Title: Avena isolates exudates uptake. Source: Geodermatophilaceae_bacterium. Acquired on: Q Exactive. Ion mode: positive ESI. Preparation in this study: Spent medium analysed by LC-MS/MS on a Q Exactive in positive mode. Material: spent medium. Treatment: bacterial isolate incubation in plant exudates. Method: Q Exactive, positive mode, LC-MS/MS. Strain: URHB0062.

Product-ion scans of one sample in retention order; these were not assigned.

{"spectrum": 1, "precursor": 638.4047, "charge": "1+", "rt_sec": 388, "x": [134.0604,135.0637,152.0710,153.0745,187.1481,205.1591,223.1697,451.3208,469.3322,638.4064], "i": [7827,267,10000,383,145,248,194,204,182,3179]}

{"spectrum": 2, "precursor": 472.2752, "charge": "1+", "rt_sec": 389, "x": [87.0449,89.0606,103.0397,133.0864,141.0915,147.0654,235.1179,379.2333,437.2402,472.2758], "i": [841,1403,10000,1576,2008,1410,1191,940,856,2285]}

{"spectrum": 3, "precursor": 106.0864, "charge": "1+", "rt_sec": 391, "x": [58.0662,59.0694,62.0611,88.0765,89.0843,106.0869], "i": [9429,157,206,876,1372,10000]}

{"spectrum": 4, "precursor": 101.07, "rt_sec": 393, "x": [55.0554,58.0663,59.0615,60.0455,60.0649,72.0818,74.0974,83.0867,84.0816,101.0718], "i": [266,732,10000,546,168,302,1714,345,183,568]}

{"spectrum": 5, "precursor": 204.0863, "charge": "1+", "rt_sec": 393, "x": [60.0455,97.0292,126.0555,127.0395,144.0660,149.0238,156.0660,168.0658,186.0764,204.0872], "i": [2627,2466,4622,325,10000,1445,1415,2028,965,2211]}

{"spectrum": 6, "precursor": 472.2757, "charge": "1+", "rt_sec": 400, "x": [89.0606,103.0397,133.0861,141.0913,147.0655,235.1179,379.2340,409.2443,455.2483,472.2759], "i": [1747,10000,1643,1910,1185,1228,945,944,889,3381]}

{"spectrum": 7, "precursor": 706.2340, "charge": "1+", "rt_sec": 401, "x": [279.0662,293.0817,311.0919,321.0770,335.0927,353.1025,371.1129,497.1419,509.1437,515.1545], "i": [2456,1757,921,5986,6191,10000,6270,3074,959,2031]}

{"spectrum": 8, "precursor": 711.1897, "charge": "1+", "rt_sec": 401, "x": [52.9511,72.0506,212.8376,273.2943,555.1412,571.1439,711.1908], "i": [228,228,309,325,1139,357,10000]}

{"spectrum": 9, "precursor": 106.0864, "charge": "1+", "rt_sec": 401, "x": [53.0397,58.0662,64.9281,79.0554,88.0765,89.0845,106.0870], "i": [144,8809,99,191,870,1327,10000]}

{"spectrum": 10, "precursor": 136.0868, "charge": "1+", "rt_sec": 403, "x": [68.0504,69.0457,82.0535,91.0551,95.0612,96.0645,107.0612,109.0768,119.0610,136.0873], "i": [396,506,465,116,10000,202,521,357,359,4250]}

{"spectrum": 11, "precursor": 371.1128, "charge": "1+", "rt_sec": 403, "x": [159.1024,177.1126,279.0663,293.0812,303.0669,321.0760,335.0916,339.0857,353.1029,371.1134], "i": [2015,2302,1945,2155,1283,2932,2063,1674,4321,10000]}

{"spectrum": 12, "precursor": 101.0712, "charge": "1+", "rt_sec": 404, "x": [55.0553,58.0662,59.0615,60.0454,60.0648,74.0610,74.0973,83.0863,84.0817,101.0718], "i": [158,188,10000,501,183,117,286,178,160,493]}

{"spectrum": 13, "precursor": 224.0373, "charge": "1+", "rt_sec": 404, "x": [69.0710,86.9907,96.8593,105.0012,118.0868,120.0449,141.8626,154.9508,178.0327,224.0383], "i": [518,153,101,220,506,4287,129,113,3237,10000]}

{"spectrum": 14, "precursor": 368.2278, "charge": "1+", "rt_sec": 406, "x": [103.0397,125.0965,133.0865,143.1070,169.1229,191.0922,275.1860,287.1854,305.1968,333.1922], "i": [10000,1719,1520,1748,2898,2367,7666,1261,4463,2544]}

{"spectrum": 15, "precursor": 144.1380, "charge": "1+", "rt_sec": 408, "x": [55.0553,62.0611,63.0644,83.0864,121.9667,144.1388], "i": [1593,10000,111,1844,581,938]}

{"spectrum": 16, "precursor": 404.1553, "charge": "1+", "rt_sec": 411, "x": [51.0457,80.8914,91.0550,112.8422,137.0602,141.0182,193.0865,194.0897,211.0973,369.1183], "i": [261,305,5356,394,1312,470,10000,480,7471,672]}

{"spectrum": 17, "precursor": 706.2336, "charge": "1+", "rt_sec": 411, "x": [279.0671,293.0814,307.0969,321.0765,335.0924,353.1027,371.1135,497.1438,509.1428,515.1552], "i": [2494,1307,1389,6406,5488,10000,5044,2350,1235,3218]}

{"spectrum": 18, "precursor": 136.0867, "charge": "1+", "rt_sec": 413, "x": [68.0506,69.0458,82.0536,91.0550,95.0611,96.0644,107.0610,109.0770,119.0608,136.0871], "i": [264,559,526,677,10000,243,239,255,245,4038]}

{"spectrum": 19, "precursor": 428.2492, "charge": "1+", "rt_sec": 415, "x": [89.0606,103.0396,133.0863,141.0912,147.0654,191.0916,235.1186,279.1443,393.2134,428.2500], "i": [961,10000,1626,1592,1036,1225,788,807,1447,1353]}

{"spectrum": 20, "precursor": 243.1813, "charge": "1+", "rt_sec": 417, "x": [60.0455,102.0922,114.1033,115.0872,123.1175,141.1392,142.1229,184.1449,201.1712,243.1821], "i": [439,976,388,341,270,464,1094,2390,339,10000]}

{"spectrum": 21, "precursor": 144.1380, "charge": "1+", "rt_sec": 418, "x": [55.0553,62.0611,62.9301,63.0644,70.0660,83.0864,121.9667,144.1386], "i": [1620,10000,136,207,140,1841,981,1037]}

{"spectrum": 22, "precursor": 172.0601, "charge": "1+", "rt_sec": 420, "x": [72.0453,82.0296,82.0660,84.0453,89.0717,100.0400,126.0555,128.0347,154.0504,172.0609], "i": [1748,1858,966,1077,2539,1477,10000,5884,3665,6914]}

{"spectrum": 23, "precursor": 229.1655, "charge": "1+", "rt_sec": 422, "x": [128.1076,170.1291,229.1660], "i": [1501,5181,10000]}

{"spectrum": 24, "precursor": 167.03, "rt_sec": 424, "x": [83.0499,107.0862,110.8733,111.0444,121.0661,139.0394,140.0426,149.0235,149.0968,151.9552], "i": [194,184,166,288,198,10000,241,2106,169,165]}

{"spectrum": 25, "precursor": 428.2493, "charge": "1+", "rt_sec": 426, "x": [89.0605,103.0397,133.0864,141.0916,147.0657,191.0924,235.1185,279.1444,393.2130,428.2497], "i": [1101,10000,1149,1296,1243,1328,837,1272,1348,1227]}

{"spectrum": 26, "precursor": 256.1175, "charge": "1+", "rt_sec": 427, "x": [56.0506,60.0455,72.0454,90.0558,137.0602,177.0550,184.1455,191.0701,238.1076,256.1186], "i": [129,10000,171,1249,329,291,127,124,230,2727]}

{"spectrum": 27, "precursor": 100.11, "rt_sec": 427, "x": [53.0396,55.0553,56.0586,58.0297,59.0614,60.0454,83.0864,84.0896,100.1128], "i": [156,4070,130,115,5151,254,10000,446,3044]}

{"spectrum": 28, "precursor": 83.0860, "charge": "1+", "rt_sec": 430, "x": [53.0033,53.0396,55.0554,56.0587,83.0864], "i": [530,396,10000,250,1595]}

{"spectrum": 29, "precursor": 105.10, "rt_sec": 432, "x": [58.0661,60.0819,61.0853], "i": [944,10000,599]}

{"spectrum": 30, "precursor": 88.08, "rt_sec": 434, "x": [56.0506,70.0662,71.0503,71.0613,71.0694,72.0455,88.0766], "i": [403,3342,51,97,56,183,10000]}

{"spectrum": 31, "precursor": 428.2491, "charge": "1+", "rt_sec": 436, "x": [89.0607,103.0398,133.0864,141.0912,147.0657,191.0921,279.1444,393.2125,411.2228,428.2497], "i": [957,10000,1394,1193,1149,865,850,1309,790,1385]}

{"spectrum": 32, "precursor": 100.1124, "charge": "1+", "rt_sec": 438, "x": [55.0554,59.0615,83.0865,84.0898,100.1129], "i": [3989,158,10000,416,2620]}

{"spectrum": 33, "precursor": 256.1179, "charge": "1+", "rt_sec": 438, "x": [60.0455,61.0489,72.0453,90.0558,137.0603,177.0555,238.1081,256.1187], "i": [10000,144,177,1102,257,317,209,2502]}

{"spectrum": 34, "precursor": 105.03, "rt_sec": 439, "x": [58.0663,60.0819,61.0852], "i": [870,10000,536]}

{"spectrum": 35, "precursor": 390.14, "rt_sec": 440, "x": [57.0710,71.0864,85.0780,105.0343,149.0239,167.0341,179.0706,197.0816,222.7484,279.1573], "i": [1349,2085,164,1365,10000,2490,2068,4172,218,342]}

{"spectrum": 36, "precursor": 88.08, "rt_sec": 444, "x": [70.0661,72.0453,72.0817,88.0765], "i": [2725,357,1105,10000]}

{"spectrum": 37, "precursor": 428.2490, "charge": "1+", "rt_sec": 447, "x": [89.0605,103.0397,133.0862,141.0918,147.0655,191.0916,235.1170,279.1443,393.2135,428.2481], "i": [1288,10000,1572,774,1216,1472,811,1201,1738,1230]}

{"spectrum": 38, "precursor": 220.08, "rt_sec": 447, "x": [96.9653,199.9491,205.1598,220.0780], "i": [76,93,119,10000]}

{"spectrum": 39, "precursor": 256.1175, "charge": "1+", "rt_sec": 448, "x": [56.0506,60.0454,90.0559,137.0599,177.0540,184.1443,191.0712,238.1077,256.1179], "i": [100,10000,1055,194,131,105,115,156,2859]}

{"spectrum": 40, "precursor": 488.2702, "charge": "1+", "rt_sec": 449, "x": [87.0449,89.0605,103.0397,113.0604,133.0865,147.0656,235.1194,395.2292,425.2402,488.2718], "i": [1395,1559,10000,1407,2058,1246,832,1047,1015,4534]}

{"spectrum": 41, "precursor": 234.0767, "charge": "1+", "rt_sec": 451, "x": [64.9387,88.0227,95.9269,103.0397,112.0737,144.9934,161.1197,188.8668,193.1302,234.0772], "i": [536,634,526,2145,2563,10000,603,562,631,7246]}

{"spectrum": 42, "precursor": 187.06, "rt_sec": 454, "x": [69.9307,83.0864,88.0224,104.9931,105.0487,142.0688,163.8240,169.0979,171.0916,187.0582], "i": [71,599,3423,392,114,169,74,130,98,10000]}

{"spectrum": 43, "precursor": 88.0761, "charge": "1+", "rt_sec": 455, "x": [70.0661,72.0453,72.0817,88.0765], "i": [2754,380,1470,10000]}

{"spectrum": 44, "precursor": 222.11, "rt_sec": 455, "x": [58.0663,116.9868,119.0497,134.9970,135.0447,158.0132,163.0398,178.1233,179.1263,222.1134], "i": [1688,412,1278,196,142,464,371,2996,157,10000]}

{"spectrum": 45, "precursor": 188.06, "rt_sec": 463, "x": [83.0864,88.0224,104.9928,188.0616], "i": [705,10000,1398,9899]}

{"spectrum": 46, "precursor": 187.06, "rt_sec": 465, "x": [83.0865,88.0224,104.9929,105.0488,130.9387,142.0696,187.0582], "i": [278,1879,281,54,68,68,10000]}

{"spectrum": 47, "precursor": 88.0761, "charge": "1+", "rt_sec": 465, "x": [68.0504,70.0661,72.0454,72.0817,88.0765], "i": [56,2781,327,1116,10000]}

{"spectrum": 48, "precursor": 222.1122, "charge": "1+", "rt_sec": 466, "x": [58.0662,98.9763,116.9867,119.0498,134.9976,140.0030,158.0132,163.0393,178.1232,222.1139], "i": [2861,299,633,1582,200,227,622,332,3616,10000]}

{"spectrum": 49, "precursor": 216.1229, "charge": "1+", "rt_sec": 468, "x": [74.0974,88.0766,98.9846,111.0446,129.1050,155.0707,173.0816,189.1385,198.1128,216.1237], "i": [396,4846,267,758,1063,1034,1591,233,1277,10000]}

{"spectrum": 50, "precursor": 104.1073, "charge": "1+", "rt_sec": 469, "x": [58.0662,60.0819,104.1077], "i": [1057,1583,10000]}

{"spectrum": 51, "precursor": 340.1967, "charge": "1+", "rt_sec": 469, "x": [87.0451,103.0397,115.0760,133.0858,141.0914,147.0657,191.0920,247.1541,277.1670,305.1609], "i": [427,10000,492,396,348,1552,2040,412,434,2145]}

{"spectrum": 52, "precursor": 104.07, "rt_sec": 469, "x": [58.0662,60.0818,104.0715], "i": [10000,9699,1771]}

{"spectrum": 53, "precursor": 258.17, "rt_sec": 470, "x": [58.0663,74.0510,110.9816,123.1174,258.1707], "i": [10000,401,568,983,6978]}

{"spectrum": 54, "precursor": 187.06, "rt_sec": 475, "x": [83.0864,88.0223,97.1018,104.9929,105.0487,125.0962,130.9388,144.1385,170.1301,187.0582], "i": [818,5049,123,511,166,141,188,516,117,10000]}

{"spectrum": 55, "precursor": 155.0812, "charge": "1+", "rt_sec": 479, "x": [67.0552,73.0771,95.0611,106.9157,109.0764,131.9619,137.0714,149.9732,155.0820], "i": [170,185,5688,191,226,388,10000,1346,8096]}

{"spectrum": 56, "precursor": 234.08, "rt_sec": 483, "x": [88.0767,103.0396,106.0873,112.0741,144.8540,144.9935,163.0031,173.8400,216.1241,234.0775], "i": [285,207,298,1995,153,7075,197,135,284,10000]}

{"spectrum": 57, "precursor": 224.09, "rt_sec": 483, "x": [68.8876,107.0497,120.0446,150.1978,161.0600,164.0714,165.0551,184.1542,206.0814,224.0922], "i": [228,264,571,251,2974,442,337,246,2440,10000]}

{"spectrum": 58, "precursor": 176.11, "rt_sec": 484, "x": [98.9847,105.0043,114.0728,129.0220,129.1051,131.0194,140.0796,149.0237,157.0172,159.0139], "i": [256,277,115,294,10000,114,401,705,765,411]}

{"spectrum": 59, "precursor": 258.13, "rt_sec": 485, "x": [58.0662,60.0455,123.1173,155.0687,168.1346,171.0627,190.9382,238.8293,258.1317], "i": [10000,322,1342,739,285,2661,314,332,3027]}

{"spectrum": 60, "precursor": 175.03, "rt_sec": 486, "x": [69.0341,88.0222,98.9849,128.0711,128.1013,129.0218,129.1051,130.0321,157.0169,175.0275], "i": [182,185,1970,219,634,1898,7998,215,6533,10000]}
